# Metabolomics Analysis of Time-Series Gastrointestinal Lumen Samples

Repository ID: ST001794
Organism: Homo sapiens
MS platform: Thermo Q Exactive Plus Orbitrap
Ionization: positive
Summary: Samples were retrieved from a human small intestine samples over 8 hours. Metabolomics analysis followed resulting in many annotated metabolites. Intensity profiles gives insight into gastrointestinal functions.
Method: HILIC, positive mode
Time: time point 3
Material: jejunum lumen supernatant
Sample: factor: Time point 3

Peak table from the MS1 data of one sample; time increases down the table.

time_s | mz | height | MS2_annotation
532 | 319.1410 | 6.2e6 |
532 | 133.0611 | 4.9e6 |
532 | 155.0431 | 3.0e6 |
533 | 260.1977 | 1.1e7 | H-Lys-Leu-OH, C12H25N3O3 [M+H]+
533 | 100.0759 | 7.1e6 |
533 | 153.0922 | 6.6e6 |
533 | 218.1141 | 2.0e7 |
533 | 151.0797 | 1.3e7 |
534 | 74.0966 | 2.6e7 |
534 | 240.0962 | 3.1e6 | C8H15N3O4 [M+Na]+
535 | 456.2941 | 5.5e6 | C20H38N7O5+
535 | 219.0981 | 2.9e6 |
536 | 177.0875 | 4.8e6 |
537 | 269.1617 | 3.6e6 |
538 | 74.0966 | 2.3e7 |
538 | 216.0637 | 3.5e6 |
539 | 74.0966 | 2.4e7 |
539 | 226.0804 | 9.6e6 | C7H13N3NaO4+
539 | 204.0986 | 8.4e6 |
545 | 455.2261 | 4.4e6 | C19H31N6O7+
547 | 569.3239 | 3.5e6 |
550 | 74.0966 | 2.1e7 |
551 | 484.2527 | 2.9e6 | C20H34N7O7+
552 | 74.0966 | 2.2e7 |
554 | 113.1076 | 3.3e6 | C6H13N2+
554 | 226.0804 | 3.0e6 | C7H13N3NaO4+
554 | 204.0986 | 8.4e6 |
557 | 74.0966 | 2.2e7 |
557 | 234.1091 | 3.1e6 |
558 | 346.1730 | 6.4e6 |
558 | 163.0717 | 3.1e6 |
559 | 204.0985 | 3.1e6 | C7H14N3O4+
560 | 74.0966 | 2.2e7 |
562 | 253.1302 | 3.4e6 |
564 | 72.0810 | 2.9e6 |
565 | 234.1092 | 4.5e6 | C8H16N3O5+
565 | 262.1042 | 2.7e6 | C9H16N3O6+
568 | 227.1145 | 7.1e6 |
568 | 100.0759 | 7.0e6 |
571 | 234.1092 | 4.1e6 |
572 | 343.2098 | 6.5e6 |
573 | 220.0934 | 3.4e6 |
574 | 156.0772 | 2.5e7 | C6H9N3O2 [M+H]+
574 | 161.1086 | 1.3e7 |
576 | 182.1634 | 1.5e7 |
576 | 175.1194 | 2.0e8 |
576 | 349.2316 | 1.4e7 | C12H29N8O4+
578 | 100.0759 | 7.1e6 |
579 | 74.0966 | 2.3e7 |
579 | 329.1941 | 5.4e6 |
580 | 155.1634 | 1.6e7 |
580 | 138.1369 | 4.2e6 |
581 | 147.1132 | 1.6e8 |
581 | 130.0866 | 5.0e7 |
581 | 84.0810 | 1.7e7 |
581 | 148.1165 | 1.0e7 |
582 | 158.0275 | 7.9e6 |
582 | 141.0007 | 3.0e6 |
582 | 118.0864 | 2.8e6 |
582 | 227.1145 | 6.2e6 |
583 | 74.0966 | 2.2e7 |
583 | 118.0835 | 7.7e6 |
583 | 135.1100 | 1.1e7 |
585 | 74.0966 | 2.2e7 |
585 | 130.0867 | 2.8e6 |
586 | 331.1986 | 5.5e6 |
588 | 358.2095 | 4.2e6 |
589 | 74.0966 | 2.2e7 |
589 | 248.1613 | 3.7e6 | C10H22N3O4+
592 | 74.0967 | 2.0e7 |
598 | 234.1455 | 5.6e6 |
604 | 74.0966 | 2.1e7 |
608 | 72.0810 | 3.9e6 |
609 | 74.0966 | 2.1e7 |
611 | 100.0759 | 7.3e6 |
614 | 74.0966 | 2.2e7 |
614 | 90.0916 | 2.9e6 |
616 | 74.0966 | 1.9e7 |
618 | 158.0275 | 8.2e6 |
618 | 90.0916 | 2.8e6 |
619 | 90.0916 | 3.0e6 |
620 | 74.0966 | 2.1e7 |
621 | 72.0810 | 4.2e6 |
623 | 74.0966 | 2.0e7 |
624 | 72.0810 | 4.5e6 |
624 | 90.0916 | 3.2e6 |
625 | 74.0967 | 2.0e7 |
626 | 74.0966 | 1.9e7 |
629 | 84.9599 | 6.0e6 |
629 | 90.0916 | 3.5e6 |
629 | 74.0966 | 2.1e7 |
629 | 125.9866 | 4.5e6 |
632 | 72.0810 | 4.7e6 |
632 | 74.0967 | 1.8e7 |
634 | 90.0916 | 3.3e6 |
636 | 84.9599 | 4.0e6 |
636 | 72.0810 | 4.7e6 |
637 | 84.9599 | 4.2e6 |
637 | 72.0810 | 4.7e6 |
637 | 74.0966 | 1.8e7 |
